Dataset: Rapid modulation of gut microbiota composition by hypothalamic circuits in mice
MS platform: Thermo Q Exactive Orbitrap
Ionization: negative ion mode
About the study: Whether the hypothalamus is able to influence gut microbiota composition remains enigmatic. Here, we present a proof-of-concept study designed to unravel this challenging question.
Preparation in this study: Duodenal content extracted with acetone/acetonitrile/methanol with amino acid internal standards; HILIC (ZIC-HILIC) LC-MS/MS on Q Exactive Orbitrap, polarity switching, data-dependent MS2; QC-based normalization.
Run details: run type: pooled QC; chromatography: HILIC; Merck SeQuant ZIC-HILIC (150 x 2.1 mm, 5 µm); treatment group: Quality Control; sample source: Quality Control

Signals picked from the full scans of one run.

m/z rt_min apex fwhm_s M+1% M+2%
73.971 6.09 2.5e4 13 - -
255.010 6.09 2.3e4 23 - -
132.993 6.15 6.3e5 33 - -
175.026 6.15 6.2e5 16 - -
146.029 6.15 5.5e5 26 - -
239.044 6.15 5.5e5 10 - -
528.262 6.15 4.0e5 13 26 -
173.058 6.15 3.2e5 13 - -
182.983 6.15 3.1e5 39 - -
231.932 6.15 2.6e5 20 - -
149.046 6.15 2.6e5 16 - -
136.864 6.15 2.2e5 29 - -
228.983 6.15 1.7e5 36 - -
144.993 6.15 1.7e5 23 - -
498.290 6.15 1.7e5 30 - -
83.026 6.15 1.6e5 16 - -
103.005 6.15 9.7e4 16 - -
155.000 6.15 7.9e4 13 - -
143.000 6.15 6.9e4 13 - -
183.005 6.15 6.9e4 30 - -
338.128 6.15 6.2e4 13 - -
213.000 6.15 6.1e4 26 - -
743.543 6.15 5.9e4 23 - -
190.929 6.15 5.4e4 46 - -
183.056 6.15 5.2e4 78 - -
161.047 6.15 5.1e4 16 - -
96.961 6.15 5.0e4 29 - -
158.992 6.15 4.9e4 23 - -
111.010 6.15 4.8e4 13 - -
311.169 6.15 4.3e4 33 - -
165.032 6.15 4.3e4 13 - -
88.005 6.15 4.3e4 36 - -
177.042 6.15 4.2e4 23 - -
191.020 6.15 4.1e4 23 - -
140.011 6.15 4.0e4 46 - -
109.042 6.15 3.5e4 33 - -
84.010 6.15 3.4e4 26 - -
115.041 6.15 2.7e4 23 - -
700.504 6.15 2.7e4 16 - -
666.163 6.15 2.6e4 16 - -
417.119 6.20 6.0e5 13 - -
199.038 6.20 5.9e5 16 - -
718.361 6.20 5.3e5 13 - -
555.274 6.20 5.0e5 16 - -
226.057 6.20 2.9e5 13 - -
201.036 6.20 1.9e5 10 - -
170.944 6.20 1.0e5 16 - -
337.039 6.20 9.5e4 23 - -
138.021 6.20 5.5e4 39 - -
209.013 6.20 4.5e4 10 - -
138.861 6.20 3.9e4 20 - -
82.946 6.20 3.1e4 36 - -
762.388 6.25 5.2e5 13 38 -
91.029 6.25 6.4e4 30 - -
91.013 6.25 5.5e4 102 - -
163.062 6.25 4.3e4 16 - -
182.975 6.25 4.0e4 36 - -
433.114 6.25 3.6e4 16 - -
228.902 6.25 2.6e4 29 - -
514.325 6.31 7.2e5 26 36 -
182.986 6.31 4.1e5 30 - -
509.288 6.31 1.1e5 13 - -
452.303 6.31 3.4e4 46 - -
153.032 6.31 2.2e4 46 - -
514.253 6.36 5.6e5 17 - -
507.273 6.36 2.7e5 13 - -
706.313 6.36 1.7e5 23 - -
90.999 6.36 1.3e5 53 - -
110.001 6.36 4.8e4 49 - -
61.989 6.36 3.6e4 33 - -
158.083 6.36 3.4e4 46 - -
774.547 6.42 4.1e5 17 43 18
128.574 6.42 4.1e5 26 - -
539.122 6.42 1.9e5 13 - -
90.981 6.42 1.8e5 53 - -
216.099 6.42 1.5e5 13 - -
772.532 6.42 1.4e5 13 - -
91.027 6.42 8.9e4 43 - -
433.236 6.42 8.0e4 20 - -
684.276 6.42 5.4e4 13 - -
94.012 6.42 4.7e4 17 - -
91.018 6.42 3.4e4 46 - -
80.965 6.47 5.8e5 13 - -
514.317 6.47 5.2e5 26 44 -
528.299 6.47 5.2e5 13 - -
748.531 6.47 1.7e5 17 29 -
514.358 6.47 1.1e5 23 - -
511.303 6.47 8.8e4 13 - -
168.982 6.53 6.7e5 13 - -
746.514 6.53 6.5e5 17 47 -
722.514 6.53 4.9e5 13 44 -
508.221 6.53 4.4e5 10 - -
750.548 6.53 3.4e5 17 57 -
189.005 6.53 2.4e5 13 - -
222.081 6.53 9.1e4 13 - -
161.010 6.53 8.2e4 23 - -
90.993 6.53 5.2e4 36 - -
885.552 6.59 6.1e5 13 48 -
790.541 6.59 5.2e5 13 43 16
764.526 6.59 3.7e5 17 44 -
738.508 6.64 5.9e5 10 50 -
762.511 6.64 3.7e5 10 44 -
857.521 6.64 1.9e5 27 53 -
111.010 6.64 3.4e4 17 - -
137.026 6.70 2.4e4 17 - -
740.523 6.75 4.3e5 13 - -
90.982 6.75 7.9e4 13 - -
103.005 6.75 2.6e4 13 - -
714.509 6.81 6.6e5 13 47 -
833.519 6.86 5.8e5 16 52 -
514.392 6.86 8.8e4 23 - -
861.552 6.92 5.1e5 16 58 19
128.825 6.92 4.0e5 16 - -
271.127 6.92 1.3e5 23 - -
79.956 6.92 7.5e4 20 - -
498.250 6.92 7.4e4 20 - -
270.744 6.92 5.0e4 20 - -
496.271 6.97 1.6e5 20 - -
79.955 6.97 7.7e4 16 - -
68.996 7.02 6.1e5 16 - -
706.313 7.02 4.9e5 10 39 -
248.080 7.02 1.8e5 13 - -
229.006 7.02 1.6e5 33 - -
91.991 7.02 1.6e5 33 - -
342.240 7.08 3.4e5 10 - -
178.978 7.08 3.1e5 49 - -
723.479 7.08 2.4e5 16 53 -
182.998 7.08 1.8e5 33 - -
437.267 7.08 9.3e4 30 - -
183.005 7.08 7.9e4 16 - -
171.079 7.08 6.2e4 30 - -
105.020 7.13 7.0e5 30 - -
134.866 7.13 5.9e5 13 - -
71.014 7.13 4.0e5 13 - -
182.983 7.13 3.1e5 56 - -
297.046 7.13 2.9e5 39 - -
136.864 7.13 2.7e5 13 - -
257.078 7.13 2.1e5 13 - -
144.993 7.13 2.0e5 49 - -
130.931 7.13 1.6e5 66 - -
724.988 7.13 8.4e4 13 - -
374.211 7.13 7.6e4 16 - -
118.006 7.13 6.9e4 62 - -
239.030 7.13 5.9e4 36 - -
168.068 7.13 5.2e4 13 - -
88.005 7.13 5.1e4 79 - -
112.983 7.13 5.0e4 39 - -
85.030 7.19 3.8e5 49 - -
221.031 7.19 3.4e5 13 - -
168.015 7.19 1.6e5 20 - -
83.014 7.19 1.2e5 56 - -
90.993 7.19 8.5e4 89 - -
766.541 7.19 6.8e4 13 - -
137.037 7.19 6.5e4 43 - -
140.037 7.19 5.2e4 36 - -
244.985 7.19 5.0e4 39 - -
122.001 7.19 4.2e4 26 - -
107.995 7.19 4.0e4 62 - -
118.017 7.19 3.6e4 36 - -
178.816 7.24 6.4e5 13 - -
176.818 7.24 4.2e5 10 - -
180.814 7.24 2.5e5 10 - -
80.965 7.24 2.0e5 13 - -
84.991 7.24 1.8e5 72 - -
162.984 7.24 1.6e5 69 - -
409.236 7.24 1.1e5 59 - -
340.224 7.24 9.7e4 13 - -
352.924 7.24 7.1e4 39 - -
116.908 7.24 6.1e4 39 - -
810.531 7.30 6.9e5 10 45 14
254.951 7.30 6.5e5 13 - -
126.924 7.30 5.9e5 13 - -
124.926 7.30 5.3e5 13 - -
252.935 7.30 5.0e5 13 - -
834.529 7.30 4.8e5 13 56 -
254.933 7.30 3.6e5 13 - -
238.029 7.30 2.2e5 43 - -
113.990 7.30 1.9e5 69 - -
187.039 7.30 1.9e5 10 - -
541.264 7.30 1.6e5 20 - -
418.027 7.30 1.2e5 13 - -
592.363 7.30 1.2e5 16 - -
302.007 7.30 7.3e4 13 - -
182.047 7.30 5.6e4 36 - -
191.995 7.30 4.2e4 30 - -
182.923 7.30 4.0e4 62 - -
110.026 7.30 3.3e4 29 - -
488.101 7.35 4.5e5 13 - -
328.224 7.35 2.5e5 13 - -
305.047 7.35 1.7e5 13 - -
241.980 7.35 1.3e5 16 - -
152.987 7.35 1.2e5 20 - -
249.008 7.35 1.1e5 23 - -
82.961 7.35 9.1e4 16 - -
784.515 7.35 7.4e4 13 - -
144.925 7.35 6.7e4 75 - -
117.057 7.35 6.0e4 85 - -
90.989 7.35 5.2e4 46 - -
293.176 7.35 4.3e4 30 - -
312.095 7.35 3.8e4 36 - -
135.032 7.41 6.5e5 23 10 -
315.039 7.41 5.5e5 13 - -
160.045 7.41 2.4e5 43 - -
182.998 7.41 2.0e5 42 - -
360.097 7.41 1.5e5 13 - -
279.233 7.41 1.1e5 69 - -
121.031 7.41 7.6e4 69 - -
150.036 7.41 7.0e4 66 - -
177.042 7.41 5.4e4 43 - -
112.991 7.41 5.0e4 20 - -
91.022 7.41 4.7e4 33 - -
106.024 7.41 3.4e4 33 - -
311.168 7.41 3.2e4 29 - -
100.935 7.41 3.0e4 23 - -
146.029 7.46 5.4e5 72 - -
503.178 7.46 4.1e5 13 - -
83.026 7.46 2.4e5 62 - -
90.980 7.46 2.2e5 20 - -
124.956 7.46 1.3e5 49 - -
758.501 7.46 9.1e4 16 - -
113.001 7.46 8.7e4 66 - -
109.042 7.46 7.7e4 69 - -
118.905 7.46 7.0e4 59 - -
194.989 7.46 6.8e4 39 - -
114.991 7.46 5.3e4 62 - -
94.012 7.46 5.3e4 46 - -
427.293 7.46 5.2e4 26 - -
136.053 7.46 4.8e4 39 - -
666.164 7.46 3.5e4 30 - -
160.063 7.46 3.3e4 23 - -
283.078 7.52 5.2e5 13 - -
266.088 7.52 4.8e5 13 - -
425.277 7.52 2.7e5 10 - -
207.995 7.52 2.6e5 13 - -
256.059 7.52 2.4e5 13 - -
66.010 7.52 2.3e5 69 - -
90.028 7.52 2.0e5 72 - -
228.982 7.52 1.6e5 33 - -
155.000 7.52 1.6e5 43 - -
213.008 7.52 1.4e5 13 - -
674.324 7.52 7.7e4 19 - -
82.946 7.52 7.2e4 62 - -
215.033 7.52 5.2e4 16 - -
158.083 7.52 4.7e4 39 - -
144.068 7.52 4.6e4 33 - -
114.021 7.52 4.0e4 39 - -
168.982 7.52 3.7e4 33 - -
161.010 7.52 3.7e4 20 - -
86.000 7.57 7.1e5 65 - -
318.963 7.57 6.2e5 23 10 59
325.107 7.57 5.9e5 13 - -
71.014 7.57 4.7e5 29 - -
112.989 7.57 4.6e5 56 - -
135.972 7.57 4.6e5 62 - -
187.039 7.57 3.7e5 13 - -
214.057 7.57 2.3e5 13 - -
169.052 7.57 2.3e5 46 - -
277.065 7.57 2.1e5 10 - -
96.010 7.57 1.4e5 62 - -
254.002 7.57 1.3e5 13 - -
226.985 7.57 1.2e5 26 - -
338.972 7.57 1.1e5 23 - -
189.036 7.57 1.1e5 16 - -
72.993 7.57 9.1e4 66 - -
723.480 7.57 6.8e4 32 - -
255.012 7.57 6.7e4 26 - -
165.032 7.57 6.7e4 49 - -
91.019 7.57 6.4e4 29 - -
156.006 7.57 6.2e4 59 - -
84.944 7.57 6.1e4 16 - -
115.041 7.57 3.7e4 36 - -
180.034 7.63 4.7e5 13 - -
136.864 7.63 4.5e5 36 - -
498.289 7.63 3.1e5 16 29 -
325.041 7.63 2.7e5 26 - -
210.984 7.63 2.3e5 69 - -
230.998 7.63 2.0e5 72 - -
79.957 7.63 1.4e5 10 - -
138.861 7.63 1.1e5 32 - -
337.041 7.63 1.0e5 23 - -
292.031 7.63 1.0e5 13 - -
138.021 7.63 8.7e4 52 - -
161.047 7.63 6.6e4 46 - -
250.003 7.63 6.0e4 13 - -
63.505 7.63 5.8e4 16 - -
158.992 7.63 5.6e4 62 - -
128.961 7.63 5.1e4 16 - -
63.993 7.63 4.4e4 39 - -
122.977 7.63 3.6e4 29 - -
265.147 7.63 3.4e4 33 - -
208.986 7.68 4.3e5 39 - -
87.009 7.68 3.2e5 55 - -
147.031 7.68 1.8e5 46 - -
413.277 7.68 1.7e5 13 - -
100.005 7.68 9.2e4 59 - -
130.024 7.68 8.6e4 56 - -
126.021 7.68 8.1e4 66 - -
103.005 7.68 7.8e4 62 - -
452.301 7.68 7.1e4 19 - -
100.013 7.68 6.7e4 46 - -
155.875 7.68 6.7e4 32 - -
137.026 7.68 5.6e4 66 - -
354.921 7.68 5.4e4 39 - -
137.000 7.68 3.2e4 19 - -
281.051 7.73 6.9e5 26 - -
239.077 7.73 3.1e5 19 - -
131.073 7.73 8.9e4 66 - -
85.005 7.73 2.9e4 29 - -
690.319 7.79 3.1e5 13 - -
160.045 7.79 2.6e5 30 - -
597.304 7.79 1.4e5 16 - -
265.020 7.79 8.8e4 13 - -
121.006 7.79 8.8e4 46 - -
166.016 7.79 6.8e4 68 - -
139.005 7.79 6.7e4 33 - -
68.996 7.84 7.2e5 10 - -
243.062 7.84 7.0e5 13 - -
175.087 7.84 5.4e5 13 - -
304.965 7.84 4.9e5 16 - -
174.963 7.84 3.6e5 16 - -
91.027 7.84 3.3e5 16 - -
321.046 7.84 2.7e5 19 - -
336.929 7.84 2.6e5 13 - -
276.036 7.84 2.6e5 16 - -
113.026 7.84 1.9e5 23 - -
355.009 7.84 1.8e5 26 - -
338.926 7.84 1.6e5 16 - -
73.030 7.84 1.2e5 59 - -
183.005 7.84 1.1e5 42 - -
296.981 7.84 1.1e5 36 - -
243.012 7.84 9.8e4 13 - -
149.992 7.84 9.3e4 33 - -
126.906 7.84 8.7e4 33 - -
279.036 7.84 8.6e4 39 - -
124.016 7.84 7.2e4 56 - -
127.005 7.84 7.1e4 36 - -
287.008 7.84 6.6e4 32 - -
136.016 7.84 4.2e4 56 - -
204.125 7.90 4.4e5 16 - -
227.141 7.90 3.6e5 19 - -
485.112 7.90 2.7e5 13 - -
90.980 7.90 2.3e5 30 - -
207.052 7.90 1.6e5 36 - -
273.020 7.90 1.2e5 36 - -
197.013 7.90 1.0e5 39 - -
91.991 7.90 1.0e5 23 - -
116.037 7.90 8.6e4 26 - -
88.989 7.90 5.7e4 46 - -
125.037 7.90 5.0e4 62 - -
159.067 7.90 4.5e4 62 - -
172.027 7.90 4.5e4 62 - -
195.052 7.95 6.8e5 52 - -
204.031 7.95 5.2e5 10 - -
676.340 7.95 4.1e5 10 - -
245.984 7.95 3.2e5 23 - -
190.929 7.95 2.9e5 17 - -
283.078 7.95 2.6e5 13 - -
149.046 7.95 2.3e5 66 - -
399.261 7.95 2.2e5 10 - -
253.031 7.95 1.4e5 23 - -
146.940 7.95 1.1e5 39 - -
142.983 7.95 1.0e5 39 - -
226.013 7.95 9.7e4 19 - -
127.016 7.95 9.3e4 82 - -
168.982 7.95 6.3e4 20 - -
229.937 7.95 4.7e4 49 - -
140.037 7.95 4.7e4 17 - -
314.208 8.00 6.3e5 16 - -
71.014 8.00 5.9e5 26 - -
140.987 8.00 3.6e5 46 - -
217.030 8.00 3.0e5 10 - -
182.983 8.00 2.2e5 20 - -
220.083 8.00 1.7e5 26 - -
326.209 8.00 1.5e5 17 - -
443.288 8.00 8.8e4 10 - -
122.026 8.00 7.1e4 26 - -
852.579 8.06 7.1e5 10 58 -
126.988 8.06 6.5e5 14 - -
431.232 8.06 4.8e4 27 - -
172.099 8.06 3.8e4 62 - -
411.261 8.12 1.5e5 10 - -
124.988 8.12 1.1e5 14 - -
348.193 8.18 1.5e5 20 - -
150.024 8.18 7.1e4 30 - -
385.246 8.23 5.1e5 14 16 -
524.299 8.23 4.5e5 10 29 -
91.000 8.23 3.3e5 20 - -
256.094 8.23 2.0e5 14 - -
161.047 8.23 1.6e5 30 - -
143.036 8.23 1.0e5 17 - -
346.199 8.23 8.3e4 10 - -
471.282 8.23 4.8e4 17 - -
397.246 8.29 6.3e5 13 23 -
358.198 8.29 3.8e5 13 - -
441.272 8.29 2.3e5 13 - -
514.324 8.29 1.2e5 13 - -
89.176 8.29 1.0e5 19 - -
470.298 8.29 6.2e4 27 - -
496.313 8.29 5.2e4 14 - -
816.577 8.29 4.4e4 13 - -
